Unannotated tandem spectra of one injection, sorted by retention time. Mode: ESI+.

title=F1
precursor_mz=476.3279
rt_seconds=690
116.053/53.3%
123.115/41.9%
141.967/49.5%
149.020/45.7%
169.165/46.7%
172.117/41.9%
173.119/35.3%
194.156/42.9%
200.021/38.1%
221.130/42.9%
226.946/39.0%
256.264/42.9%
267.081/35.3%
337.158/43.8%
337.845/42.9%
352.161/41.9%
417.348/40.0%
432.269/41.9%
449.125/48.6%
458.389/42.9%
473.100/66.7%
473.289/48.6%
473.352/100.0%
473.399/40.0%
474.104/61.9%
474.310/37.1%
474.416/38.1%
474.766/40.0%
$$$$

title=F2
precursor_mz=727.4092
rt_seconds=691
117.071/31.2%
130.035/29.4%
135.076/32.4%
155.091/28.8%
169.088/35.3%
179.069/32.4%
179.099/37.6%
205.090/100.0%
226.950/64.7%
236.149/29.4%
279.226/51.2%
293.285/29.4%
299.154/32.9%
340.219/35.3%
374.217/29.4%
383.228/30.6%
401.226/30.0%
453.338/28.2%
488.822/31.8%
492.546/34.1%
497.323/35.3%
500.304/32.9%
680.525/73.5%
685.436/81.2%
686.432/81.8%
725.411/35.3%
725.524/86.5%
725.681/42.9%
$$$$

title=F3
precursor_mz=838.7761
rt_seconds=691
90.979/10.9%
136.114/11.3%
158.964/13.2%
177.094/12.3%
177.166/10.7%
224.104/12.7%
226.951/100.0%
227.954/12.5%
275.119/12.5%
291.187/11.1%
311.927/13.9%
315.161/11.6%
333.242/11.1%
340.245/12.0%
342.027/11.8%
362.925/19.9%
430.911/24.8%
499.899/16.9%
526.379/12.3%
566.889/20.4%
597.924/11.8%
634.865/35.6%
636.422/11.3%
702.859/36.1%
771.480/13.4%
773.486/13.2%
835.539/11.8%
836.621/12.5%
$$$$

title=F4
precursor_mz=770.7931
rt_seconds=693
158.966/32.9%
201.160/23.4%
225.023/23.4%
226.953/100.0%
235.001/21.6%
242.932/24.2%
284.269/23.4%
294.167/39.8%
362.926/42.4%
375.238/22.1%
410.169/22.1%
430.915/41.1%
469.923/31.6%
489.756/22.1%
495.563/33.3%
498.900/65.4%
499.891/28.6%
513.376/23.4%
514.384/68.4%
515.388/34.2%
532.397/37.2%
533.406/49.8%
566.891/54.1%
631.484/35.5%
634.879/28.1%
651.422/22.5%
766.557/22.1%
767.526/26.8%
$$$$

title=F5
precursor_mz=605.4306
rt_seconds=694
123.086/15.3%
129.988/17.1%
158.963/16.2%
166.080/15.9%
173.087/15.0%
191.072/14.7%
192.104/19.2%
324.201/76.6%
325.206/17.1%
349.237/16.2%
352.252/14.7%
362.923/21.6%
394.308/14.7%
421.165/15.6%
435.305/36.9%
467.335/21.6%
468.339/14.4%
469.962/14.4%
495.576/16.8%
517.389/39.3%
587.464/34.2%
588.466/25.8%
602.404/16.2%
602.493/100.0%
603.335/18.6%
603.451/51.6%
603.494/58.6%
603.554/22.2%
$$$$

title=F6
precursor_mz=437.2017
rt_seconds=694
149.022/77.5%
184.888/69.0%
252.884/49.3%
297.711/66.2%
299.044/53.5%
315.161/71.8%
319.296/56.3%
320.870/63.4%
357.147/47.9%
367.161/57.7%
371.162/55.0%
376.337/56.3%
391.284/66.2%
407.987/74.7%
434.294/56.3%
434.358/66.2%
435.229/42.3%
435.299/35.2%
435.377/100.0%
$$$$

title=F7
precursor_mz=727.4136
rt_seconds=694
158.963/35.4%
165.094/26.5%
201.947/23.4%
202.084/40.7%
202.998/22.6%
205.087/54.8%
239.158/29.6%
245.114/33.6%
287.161/22.6%
297.114/23.4%
297.169/21.2%
300.167/26.1%
313.136/22.6%
332.172/21.2%
335.210/22.6%
352.250/21.2%
376.283/32.7%
424.290/21.7%
448.223/23.9%
472.320/27.0%
497.325/32.7%
504.375/23.0%
593.506/23.4%
685.438/50.0%
685.539/27.9%
686.430/32.7%
698.484/23.0%
725.534/100.0%
$$$$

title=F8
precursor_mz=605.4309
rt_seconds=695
150.127/15.0%
226.949/24.0%
230.111/16.2%
265.963/23.0%
301.160/14.5%
324.198/20.9%
325.207/13.8%
355.076/16.2%
367.255/13.8%
401.938/14.2%
435.349/21.1%
451.349/17.1%
465.351/23.0%
475.366/16.9%
476.379/29.0%
517.385/72.0%
518.388/24.0%
519.391/21.4%
521.933/14.5%
531.385/13.8%
587.461/48.0%
588.468/28.5%
602.494/100.0%
603.254/14.5%
603.370/14.5%
603.406/22.6%
603.490/75.7%
603.559/32.0%
$$$$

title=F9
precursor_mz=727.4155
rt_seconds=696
147.114/25.8%
151.138/26.8%
202.083/49.8%
205.083/38.3%
236.124/23.9%
249.255/25.4%
253.165/29.2%
254.157/28.7%
274.146/24.4%
282.169/24.9%
305.147/26.3%
329.212/25.8%
337.227/24.4%
352.224/31.1%
368.264/25.4%
372.255/34.9%
385.231/36.4%
386.356/26.3%
401.226/24.4%
442.257/39.2%
455.306/28.7%
471.299/34.0%
523.252/24.9%
685.448/91.9%
686.122/27.3%
686.438/60.7%
725.439/26.3%
725.525/100.0%
$$$$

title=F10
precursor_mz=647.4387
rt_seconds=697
211.060/24.7%
226.953/14.4%
247.132/12.2%
379.910/9.7%
407.280/12.3%
408.278/11.6%
456.307/8.9%
477.356/20.0%
478.364/14.0%
492.370/8.8%
507.366/19.5%
508.368/13.5%
510.346/9.8%
517.389/12.0%
518.393/36.2%
519.390/18.8%
520.407/9.5%
547.402/9.7%
559.397/100.0%
560.403/46.8%
561.405/12.1%
600.494/8.6%
629.478/48.6%
630.483/42.8%
631.482/18.5%
644.476/9.3%
644.561/8.9%
645.481/10.3%
$$$$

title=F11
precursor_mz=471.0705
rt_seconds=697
107.080/9.0%
116.051/17.3%
128.148/11.6%
128.953/9.4%
172.116/37.9%
172.146/11.0%
178.990/9.7%
180.051/9.7%
191.080/9.9%
191.179/9.4%
226.961/9.2%
265.966/21.1%
266.018/9.0%
268.314/10.1%
271.085/11.4%
309.056/10.3%
326.291/12.1%
328.967/9.9%
337.169/11.0%
395.147/10.1%
408.277/10.1%
427.284/11.4%
427.373/11.2%
453.338/9.7%
468.270/11.2%
469.280/19.5%
469.326/100.0%
469.387/28.7%
$$$$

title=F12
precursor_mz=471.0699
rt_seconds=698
116.053/20.0%
129.988/10.7%
172.114/48.6%
173.118/27.8%
189.018/13.5%
191.068/42.9%
191.187/13.2%
192.068/11.4%
204.074/12.5%
226.955/11.9%
265.965/47.5%
268.970/14.3%
286.040/18.2%
287.046/14.3%
294.937/13.8%
319.220/10.9%
320.001/13.0%
334.177/11.2%
360.883/10.7%
396.342/11.7%
403.160/21.8%
408.140/11.4%
409.299/11.9%
427.295/12.2%
468.337/11.2%
468.419/13.0%
469.287/79.2%
469.330/100.0%
$$$$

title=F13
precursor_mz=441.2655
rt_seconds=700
172.113/20.6%
173.117/17.5%
175.035/22.4%
205.124/20.2%
206.872/18.8%
226.955/18.4%
242.291/19.3%
244.057/22.8%
245.071/21.5%
250.977/21.1%
263.278/18.4%
303.943/23.7%
315.159/31.1%
315.208/25.0%
316.153/17.1%
326.350/21.5%
341.193/17.5%
371.165/26.3%
372.153/19.7%
382.807/17.5%
397.194/17.1%
398.973/25.0%
399.288/19.3%
438.241/100.0%
438.502/90.3%
439.235/28.1%
439.346/18.4%
439.510/73.2%
$$$$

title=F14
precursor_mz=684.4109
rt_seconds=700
146.096/33.8%
150.130/100.0%
173.135/37.1%
193.084/72.2%
201.117/35.8%
202.124/64.2%
235.132/51.0%
259.133/50.3%
279.051/35.1%
283.261/32.4%
308.239/34.4%
358.216/48.3%
359.213/58.3%
373.206/47.7%
376.293/34.4%
381.216/34.4%
400.224/43.0%
401.225/54.3%
468.373/34.4%
469.356/51.0%
469.415/34.4%
545.433/35.1%
613.326/49.0%
619.508/38.4%
620.429/39.1%
639.488/78.8%
681.495/63.6%
682.493/45.0%
$$$$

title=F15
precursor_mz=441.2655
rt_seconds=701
129.929/29.2%
138.062/29.2%
218.923/29.2%
224.844/26.5%
226.950/29.8%
244.289/25.2%
273.087/29.8%
279.206/27.8%
287.994/31.8%
299.158/25.8%
307.097/29.2%
315.097/45.0%
315.160/45.7%
316.154/29.2%
329.364/27.2%
371.188/37.8%
373.176/25.8%
393.215/25.2%
395.360/29.8%
397.340/28.5%
400.300/34.4%
438.239/52.3%
438.502/100.0%
439.160/25.8%
439.244/41.1%
439.290/57.6%
439.354/28.5%
439.510/54.3%
$$$$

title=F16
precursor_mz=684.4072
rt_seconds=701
107.971/40.4%
150.127/86.7%
158.968/60.3%
174.089/73.5%
193.083/100.0%
202.123/57.3%
207.143/38.9%
215.159/38.9%
215.183/39.7%
261.148/41.9%
282.320/38.2%
283.265/60.3%
289.242/36.8%
313.214/59.5%
320.866/38.2%
358.206/59.5%
359.216/99.2%
377.232/41.9%
469.409/55.1%
507.140/38.9%
587.487/40.4%
616.359/38.2%
625.446/48.5%
637.432/37.5%
663.691/41.9%
680.558/36.8%
682.493/41.9%
682.640/42.6%
$$$$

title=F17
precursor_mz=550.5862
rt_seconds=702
129.990/62.3%
150.127/68.1%
174.964/73.9%
218.920/69.5%
241.276/73.9%
248.120/69.5%
251.046/62.3%
253.207/78.2%
256.258/75.3%
261.212/63.7%
282.315/78.2%
283.318/73.9%
293.245/63.7%
298.357/78.2%
371.114/73.9%
413.175/68.1%
437.343/68.1%
439.367/63.7%
464.519/72.5%
469.328/63.7%
469.371/63.7%
481.254/73.9%
492.535/100.0%
503.237/62.3%
511.397/63.7%
547.589/86.9%
547.823/75.3%
548.595/95.6%
$$$$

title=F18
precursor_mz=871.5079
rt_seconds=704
129.996/11.4%
150.131/10.6%
172.116/12.2%
174.092/10.0%
226.949/23.5%
359.240/10.4%
362.929/22.1%
399.289/10.2%
412.257/10.0%
430.913/12.4%
441.297/15.3%
452.520/24.9%
455.307/21.1%
456.321/13.7%
494.561/13.5%
524.831/12.0%
533.251/39.5%
534.263/13.5%
549.383/9.8%
592.264/54.6%
593.274/100.0%
594.282/31.9%
594.343/12.5%
825.468/12.4%
837.083/11.4%
867.555/13.1%
868.567/10.2%
869.711/12.4%
$$$$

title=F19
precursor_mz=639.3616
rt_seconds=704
158.963/46.7%
183.144/41.9%
221.100/47.6%
225.243/45.7%
226.948/59.0%
235.169/48.6%
257.105/57.1%
277.205/42.8%
280.221/66.7%
284.264/42.8%
311.294/45.7%
316.313/42.8%
325.197/75.2%
338.273/52.4%
371.182/68.5%
419.234/48.6%
437.920/50.5%
500.944/50.5%
555.424/48.6%
570.318/90.5%
574.451/100.0%
575.448/70.5%
595.328/42.8%
606.399/51.4%
607.369/50.5%
636.480/54.3%
636.532/42.8%
637.422/68.5%
$$$$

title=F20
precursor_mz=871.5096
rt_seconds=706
131.163/12.4%
151.128/12.0%
174.089/11.4%
185.029/10.6%
226.954/30.5%
294.942/13.6%
315.235/10.6%
320.862/15.0%
356.219/11.8%
362.922/16.7%
367.298/11.0%
398.196/11.6%
430.908/16.7%
441.301/21.3%
455.321/18.1%
498.892/13.8%
498.930/12.6%
513.378/10.6%
533.257/39.0%
534.253/18.3%
535.263/12.2%
566.889/19.3%
592.265/41.9%
593.275/100.0%
594.279/22.2%
732.629/12.4%
732.958/10.8%
868.569/32.1%
$$$$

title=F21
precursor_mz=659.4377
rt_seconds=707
140.108/24.5%
165.132/26.5%
235.121/29.0%
238.140/25.5%
252.876/28.5%
284.305/25.5%
289.174/40.5%
301.184/24.0%
303.198/49.0%
315.231/24.5%
347.176/39.0%
352.235/28.5%
371.162/29.5%
402.260/60.0%
446.258/24.5%
453.880/24.0%
487.359/24.0%
570.255/28.5%
622.506/25.0%
629.844/24.0%
642.474/26.5%
642.510/32.0%
656.459/28.5%
656.607/28.0%
657.294/31.0%
657.365/100.0%
657.486/96.0%
657.927/25.5%
$$$$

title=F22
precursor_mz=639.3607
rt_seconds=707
150.127/74.0%
158.967/61.0%
217.113/61.0%
229.091/64.9%
242.129/66.2%
258.140/63.6%
265.963/75.3%
268.973/64.9%
283.266/85.7%
285.151/70.1%
313.309/77.9%
341.225/71.4%
360.233/67.5%
363.181/61.0%
369.123/59.7%
373.166/77.9%
474.219/70.1%
535.381/64.9%
569.317/93.5%
574.442/72.7%
624.464/76.6%
635.509/67.5%
636.487/77.9%
637.005/70.1%
637.286/61.0%
637.368/76.6%
637.413/96.0%
637.448/100.0%
$$$$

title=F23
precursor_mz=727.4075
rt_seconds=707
135.009/33.2%
136.112/24.4%
139.120/25.9%
150.127/26.8%
175.117/29.3%
179.065/29.3%
265.969/26.8%
311.252/24.9%
326.190/31.2%
331.193/33.2%
362.908/23.9%
367.264/24.9%
371.162/32.2%
379.923/26.3%
386.257/26.3%
388.851/25.9%
421.336/24.4%
434.327/45.9%
499.294/36.1%
561.461/25.9%
657.367/24.9%
685.437/100.0%
686.445/70.7%
687.451/57.6%
712.484/28.3%
723.557/26.8%
725.495/48.8%
725.530/40.0%
$$$$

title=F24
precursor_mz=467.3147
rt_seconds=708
128.141/29.6%
128.957/25.9%
149.022/30.2%
172.110/25.3%
200.077/27.2%
204.141/24.7%
219.214/29.0%
223.099/24.7%
265.961/100.0%
266.015/32.1%
275.284/23.5%
286.036/24.7%
327.215/24.7%
368.275/28.4%
372.195/24.7%
384.169/27.2%
389.409/28.4%
393.214/26.6%
399.238/25.3%
407.356/26.6%
410.192/30.2%
427.357/60.5%
430.921/26.6%
464.285/27.8%
464.515/39.5%
465.212/29.6%
465.400/37.0%
465.508/26.6%
$$$$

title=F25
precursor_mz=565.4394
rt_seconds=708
122.097/6.3%
158.964/20.4%
165.084/6.8%
209.152/18.7%
210.153/7.9%
226.951/30.4%
282.309/8.7%
294.937/12.8%
323.253/12.2%
362.929/20.1%
363.931/8.6%
379.310/9.3%
393.338/25.5%
394.327/11.9%
430.912/17.3%
430.971/6.3%
435.378/7.2%
465.386/13.2%
476.382/8.7%
477.390/100.0%
478.395/31.2%
479.398/25.8%
547.470/20.7%
548.476/6.8%
562.401/13.0%
563.305/6.8%
563.403/10.4%
563.864/8.7%
$$$$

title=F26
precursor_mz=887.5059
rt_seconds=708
158.967/11.6%
226.954/36.7%
351.160/10.4%
358.239/12.3%
359.234/11.0%
441.301/20.3%
442.303/20.6%
470.327/15.3%
485.355/15.1%
494.570/21.8%
533.257/38.1%
534.254/22.2%
535.259/14.0%
548.237/12.9%
549.250/29.2%
550.257/11.4%
606.273/14.8%
607.290/87.7%
608.283/23.9%
609.269/100.0%
610.269/44.7%
611.279/15.3%
852.106/10.6%
883.626/13.5%
884.561/29.0%
884.661/10.8%
885.589/97.9%
885.761/14.0%
$$$$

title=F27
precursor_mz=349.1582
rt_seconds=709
216.923/31.4%
218.187/43.8%
258.908/30.6%
260.222/32.2%
261.723/37.2%
282.958/29.8%
331.157/37.2%
347.164/36.4%
347.221/31.4%
347.254/100.0%
$$$$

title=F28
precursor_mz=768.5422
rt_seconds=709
150.126/29.1%
158.966/61.9%
202.121/64.6%
226.953/100.0%
227.953/43.0%
267.210/36.3%
294.165/56.5%
362.928/27.3%
430.912/73.5%
463.336/31.4%
495.367/64.1%
496.371/27.8%
498.906/40.8%
499.899/36.3%
511.320/29.1%
514.392/71.3%
515.387/56.9%
532.398/93.3%
533.403/36.8%
551.506/32.7%
631.492/25.1%
634.882/50.2%
635.888/27.8%
669.446/26.5%
698.965/26.5%
702.851/27.8%
765.513/31.8%
766.526/61.0%
$$$$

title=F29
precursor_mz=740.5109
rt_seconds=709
123.082/8.4%
135.121/8.2%
151.147/8.5%
158.968/7.4%
161.135/8.8%
162.137/6.4%
179.143/10.3%
197.147/7.0%
202.120/7.5%
226.953/7.3%
251.161/18.1%
267.195/17.3%
287.161/6.3%
299.222/9.6%
301.219/6.9%
379.248/5.6%
398.226/6.1%
431.313/15.7%
432.320/10.1%
463.340/28.5%
464.207/6.1%
464.344/10.0%
495.369/53.7%
496.370/16.2%
517.350/100.0%
518.354/8.1%
738.461/6.4%
740.505/8.0%
$$$$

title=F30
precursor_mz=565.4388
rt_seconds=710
154.097/6.4%
158.966/23.2%
159.963/6.7%
162.104/6.3%
209.151/10.0%
226.951/23.8%
249.141/9.6%
265.142/6.9%
294.937/8.1%
323.251/6.4%
362.925/22.4%
363.931/6.0%
379.310/6.5%
393.331/11.3%
394.335/11.7%
407.348/6.7%
430.921/10.2%
435.381/11.2%
435.393/7.1%
436.389/6.6%
465.388/7.0%
477.390/100.0%
478.396/39.2%
479.398/9.7%
547.468/25.4%
548.474/8.6%
562.370/7.2%
563.370/8.2%
$$$$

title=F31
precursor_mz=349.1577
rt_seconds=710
108.079/36.9%
136.024/42.6%
160.137/36.1%
172.118/55.7%
217.087/43.4%
251.150/41.8%
281.214/32.8%
281.942/29.5%
303.149/59.0%
346.279/41.8%
347.162/100.0%
347.219/36.9%
347.248/35.2%
$$$$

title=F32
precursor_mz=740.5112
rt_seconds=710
91.066/8.3%
129.992/9.0%
137.132/9.8%
161.134/13.0%
164.106/8.6%
167.140/8.0%
179.142/19.9%
185.134/8.1%
226.950/10.0%
251.161/22.7%
267.195/13.9%
297.247/9.0%
299.232/9.8%
301.147/8.9%
362.912/16.7%
430.934/9.6%
431.310/10.6%
432.324/13.0%
463.341/17.0%
464.211/14.4%
464.347/15.3%
495.367/56.6%
496.370/13.5%
517.352/100.0%
575.464/9.2%
737.499/22.8%
737.596/8.9%
738.516/9.0%
$$$$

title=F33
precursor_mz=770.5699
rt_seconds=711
95.089/11.2%
136.121/11.0%
158.963/22.9%
226.953/100.0%
227.954/18.9%
266.015/12.6%
293.176/11.2%
294.173/23.8%
313.271/11.5%
362.931/26.4%
371.155/11.2%
373.268/17.8%
430.908/34.6%
449.320/12.3%
459.317/12.3%
494.557/16.5%
498.895/39.2%
514.387/36.8%
515.385/16.5%
516.381/15.2%
528.406/16.5%
532.402/51.8%
533.402/17.4%
566.881/22.5%
634.872/15.6%
723.415/11.5%
727.683/11.5%
768.602/18.3%
$$$$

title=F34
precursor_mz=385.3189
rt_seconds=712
97.066/59.0%
109.065/100.0%
110.065/40.0%
119.086/43.2%
123.079/51.6%
144.097/64.2%
150.100/46.3%
163.108/47.4%
187.069/47.4%
193.193/42.1%
199.152/46.3%
203.162/50.5%
211.781/41.1%
213.159/48.4%
226.951/40.0%
257.217/41.1%
269.861/45.3%
299.071/41.1%
300.966/60.0%
321.234/49.5%
343.212/51.6%
344.237/43.2%
367.342/54.8%
383.192/63.2%
383.221/41.1%
383.280/67.4%
383.315/90.6%
383.397/42.1%
$$$$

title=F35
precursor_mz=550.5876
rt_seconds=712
130.162/65.9%
156.201/69.5%
189.143/53.7%
197.086/65.9%
207.057/67.1%
240.260/54.9%
282.330/74.4%
283.109/50.0%
283.323/58.5%
296.332/65.9%
298.341/76.8%
300.318/53.7%
321.243/65.9%
323.200/56.1%
481.270/100.0%
503.237/62.2%
507.493/62.2%
508.377/52.4%
508.546/65.9%
509.555/87.8%
511.355/56.1%
547.330/61.0%
547.363/79.3%
547.402/52.4%
547.442/73.2%
547.599/52.4%
548.351/70.8%
548.584/85.4%
$$$$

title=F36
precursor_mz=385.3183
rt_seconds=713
97.065/73.5%
107.082/24.1%
109.063/100.0%
110.077/24.7%
135.130/27.1%
137.096/30.7%
159.038/24.7%
160.124/24.1%
164.108/30.7%
187.064/24.7%
197.130/31.9%
200.097/25.3%
203.136/25.9%
203.176/28.9%
207.212/25.9%
213.171/33.1%
219.182/37.3%
228.152/27.1%
259.209/30.7%
273.254/24.7%
277.271/30.1%
318.916/30.7%
324.327/25.3%
327.309/31.9%
357.226/34.9%
367.336/52.4%
383.133/31.9%
383.249/47.6%
$$$$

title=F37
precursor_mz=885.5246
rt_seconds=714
53.044/10.4%
226.954/13.1%
267.982/12.9%
317.210/11.4%
360.253/11.7%
441.299/18.0%
447.912/10.8%
461.265/11.9%
494.566/18.4%
495.568/24.2%
533.253/51.9%
534.253/19.7%
536.242/10.8%
550.243/17.2%
563.294/10.8%
591.258/13.3%
592.255/15.3%
606.281/25.0%
607.287/100.0%
608.288/34.5%
609.266/70.4%
610.275/30.3%
683.442/14.8%
815.515/11.9%
881.614/12.9%
882.821/10.8%
883.599/19.3%
883.701/19.5%
$$$$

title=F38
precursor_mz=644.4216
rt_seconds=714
122.093/52.3%
136.117/55.2%
158.964/68.2%
207.100/83.2%
208.107/46.7%
226.963/42.1%
247.132/77.6%
275.192/46.7%
317.211/75.7%
318.215/62.6%
319.226/42.1%
358.240/82.2%
471.103/50.5%
473.108/46.7%
477.341/43.0%
507.405/57.9%
507.961/47.7%
560.421/46.7%
564.366/53.3%
572.924/45.8%
576.893/43.0%
599.508/57.0%
600.494/50.5%
611.403/45.8%
612.506/52.3%
623.441/43.9%
640.490/63.6%
641.470/100.0%
$$$$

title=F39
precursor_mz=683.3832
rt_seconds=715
151.116/79.6%
158.964/52.7%
207.100/50.5%
221.080/81.7%
226.956/49.5%
229.085/53.7%
235.120/52.7%
255.129/49.5%
271.154/55.9%
311.289/61.3%
342.252/50.5%
359.033/68.8%
400.225/48.4%
408.317/68.8%
412.873/51.6%
422.444/50.5%
429.083/100.0%
522.298/55.9%
597.249/54.8%
599.396/48.4%
616.555/49.5%
646.982/48.4%
668.169/49.5%
679.487/48.4%
680.561/84.9%
681.414/71.0%
681.449/66.6%
681.677/49.5%
$$$$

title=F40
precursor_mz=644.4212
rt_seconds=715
136.121/25.9%
191.115/23.9%
207.100/29.8%
226.953/40.5%
247.130/100.0%
275.160/49.8%
317.211/31.7%
318.215/56.6%
319.271/27.3%
333.282/24.9%
336.258/47.8%
358.236/57.1%
372.168/24.4%
390.218/25.9%
403.253/27.8%
471.106/35.1%
475.385/26.8%
515.986/26.8%
562.280/33.7%
577.505/24.4%
594.445/26.4%
599.499/59.0%
611.421/30.2%
640.448/26.4%
640.940/25.4%
641.415/44.4%
641.465/67.4%
642.472/42.0%
$$$$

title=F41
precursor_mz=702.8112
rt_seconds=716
135.007/12.3%
147.124/13.0%
158.963/27.0%
165.165/11.3%
219.068/13.6%
226.949/100.0%
227.958/12.8%
242.990/10.6%
262.165/13.0%
285.151/11.7%
287.149/11.5%
305.178/11.5%
348.247/11.7%
362.925/28.3%
422.266/10.6%
430.915/64.5%
431.917/13.4%
449.402/10.4%
451.860/13.6%
498.900/26.6%
499.905/10.9%
566.886/14.7%
613.420/14.9%
699.400/13.8%
699.485/13.0%
699.575/11.5%
700.390/14.9%
700.516/28.7%
$$$$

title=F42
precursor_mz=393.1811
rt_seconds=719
149.025/38.1%
150.030/45.8%
179.070/47.5%
189.119/54.2%
205.041/33.9%
205.092/37.3%
226.946/28.0%
229.996/42.4%
243.938/34.8%
257.160/44.9%
271.079/30.5%
275.096/34.8%
323.251/35.6%
327.238/32.2%
347.261/41.5%
375.346/32.2%
391.214/100.0%
391.321/39.9%
$$$$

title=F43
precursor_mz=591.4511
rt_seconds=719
136.089/27.4%
144.099/33.0%
163.106/43.6%
171.065/25.1%
175.889/26.2%
179.112/28.5%
184.890/26.8%
216.926/26.8%
226.952/30.2%
250.170/26.8%
262.094/25.7%
274.058/31.8%
282.347/26.8%
315.193/62.6%
324.121/33.5%
375.204/29.0%
456.317/26.2%
475.405/36.9%
505.422/28.5%
517.426/100.0%
525.292/37.4%
526.273/29.6%
574.511/26.8%
589.347/34.6%
589.391/56.4%
589.448/87.7%
589.510/31.3%
589.560/40.2%
$$$$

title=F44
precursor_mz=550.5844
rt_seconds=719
130.160/26.4%
162.064/26.4%
163.010/27.6%
165.051/27.0%
223.093/29.5%
254.286/34.4%
263.164/29.5%
268.305/44.2%
279.190/26.4%
283.258/26.4%
290.258/34.4%
298.346/39.3%
298.371/30.1%
344.154/29.5%
409.742/27.6%
416.247/46.0%
425.229/26.4%
431.137/37.4%
481.264/48.5%
482.250/35.6%
508.545/100.0%
509.540/39.3%
510.331/27.6%
510.363/28.2%
519.351/36.2%
519.836/27.0%
547.595/35.0%
548.588/83.5%
$$$$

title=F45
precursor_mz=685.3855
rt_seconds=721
151.135/9.2%
158.963/10.4%
176.145/8.9%
269.207/15.0%
291.196/10.4%
301.229/9.2%
323.179/9.6%
352.918/10.9%
362.936/12.3%
373.197/9.1%
406.208/9.4%
408.762/10.1%
424.276/8.9%
437.325/33.8%
459.307/24.9%
460.298/8.9%
495.566/9.1%
517.360/21.4%
518.351/10.1%
520.586/11.8%
546.049/9.6%
664.450/10.3%
669.638/10.3%
682.441/10.9%
682.499/19.3%
682.604/12.0%
683.432/100.0%
683.624/13.7%
$$$$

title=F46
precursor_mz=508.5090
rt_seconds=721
95.087/74.4%
127.035/52.6%
162.063/53.8%
171.122/52.6%
216.915/62.8%
226.954/59.0%
239.961/69.2%
256.261/100.0%
256.296/55.1%
257.274/76.9%
284.291/61.5%
315.026/73.0%
327.341/57.7%
349.235/79.5%
351.070/57.7%
352.227/66.6%
362.937/73.0%
370.956/69.2%
371.169/57.7%
437.183/53.8%
441.290/74.4%
447.906/64.1%
464.519/66.6%
471.101/57.7%
474.093/65.4%
493.539/61.5%
505.410/59.0%
505.773/62.8%
$$$$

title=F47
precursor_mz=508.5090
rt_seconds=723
128.145/43.3%
166.097/33.6%
239.080/38.8%
254.284/37.3%
255.284/35.1%
256.265/45.5%
261.141/37.3%
262.138/32.8%
270.317/64.2%
282.311/47.0%
284.306/69.4%
424.178/41.0%
437.233/42.5%
437.261/40.3%
438.244/32.8%
441.301/100.0%
441.763/35.1%
453.778/35.8%
464.525/35.8%
469.358/45.5%
475.285/47.0%
492.444/32.8%
493.544/32.8%
505.336/50.7%
505.526/60.4%
506.354/34.3%
506.528/41.0%
506.574/64.9%
$$$$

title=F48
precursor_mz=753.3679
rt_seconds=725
94.067/5.2%
120.989/4.7%
147.997/5.4%
158.965/8.1%
226.105/4.6%
226.948/9.5%
273.176/4.6%
283.267/4.6%
311.932/4.8%
391.213/5.0%
419.251/5.2%
420.263/6.0%
429.268/5.8%
447.906/9.1%
530.376/5.4%
531.430/4.6%
553.874/4.8%
684.446/5.4%
685.434/100.0%
685.577/4.7%
686.438/48.9%
687.443/22.1%
688.445/4.7%
703.462/6.3%
709.497/4.9%
726.447/5.6%
750.532/11.7%
751.527/4.7%
$$$$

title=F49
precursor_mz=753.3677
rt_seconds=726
94.064/6.4%
109.074/7.5%
142.941/9.2%
152.012/6.8%
239.124/5.9%
247.133/7.5%
271.082/6.9%
305.161/6.8%
383.223/6.9%
395.217/6.5%
401.934/5.9%
408.277/6.5%
426.354/7.5%
486.933/7.1%
496.338/6.3%
521.343/5.9%
546.013/6.5%
654.447/6.0%
683.428/7.7%
685.435/100.0%
686.441/44.9%
687.437/24.6%
720.484/6.7%
750.540/7.7%
751.480/9.4%
751.520/10.7%
751.544/9.7%
751.619/9.9%
$$$$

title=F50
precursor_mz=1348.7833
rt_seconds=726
226.955/5.5%
279.170/4.0%
295.952/4.1%
417.161/4.5%
493.236/4.2%
498.901/4.5%
505.399/5.3%
515.969/4.3%
516.358/4.5%
548.256/4.5%
566.887/4.0%
594.498/4.1%
608.322/5.1%
630.269/4.5%
634.886/6.1%
673.502/5.1%
685.436/100.0%
686.441/55.2%
687.348/4.5%
687.443/13.4%
687.509/4.6%
688.435/6.4%
711.827/4.9%
734.290/4.3%
770.849/4.4%
924.517/4.8%
1114.525/4.9%
1344.368/4.1%
$$$$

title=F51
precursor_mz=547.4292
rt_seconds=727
171.140/41.3%
187.064/57.8%
190.041/32.1%
194.974/45.9%
209.117/49.5%
257.086/41.3%
268.299/40.4%
298.351/47.7%
324.403/32.1%
328.364/38.5%
345.087/41.3%
367.271/42.2%
413.273/35.8%
457.273/33.0%
470.742/33.0%
473.227/34.0%
481.259/100.0%
482.268/67.9%
503.431/37.6%
503.508/36.7%
504.339/44.9%
515.394/37.6%
544.391/34.0%
544.442/54.1%
544.614/34.9%
545.361/57.8%
545.414/48.6%
545.524/38.5%
$$$$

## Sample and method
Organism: Cyanobacteria
Instrument: maXis
Preparation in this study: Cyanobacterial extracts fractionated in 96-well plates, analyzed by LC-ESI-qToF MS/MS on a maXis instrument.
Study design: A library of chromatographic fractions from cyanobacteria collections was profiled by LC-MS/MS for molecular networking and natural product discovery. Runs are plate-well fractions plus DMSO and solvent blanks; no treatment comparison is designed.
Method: LC-ESI-qToF MS/MS, maXis
Title: Cyanobacteria
Accession: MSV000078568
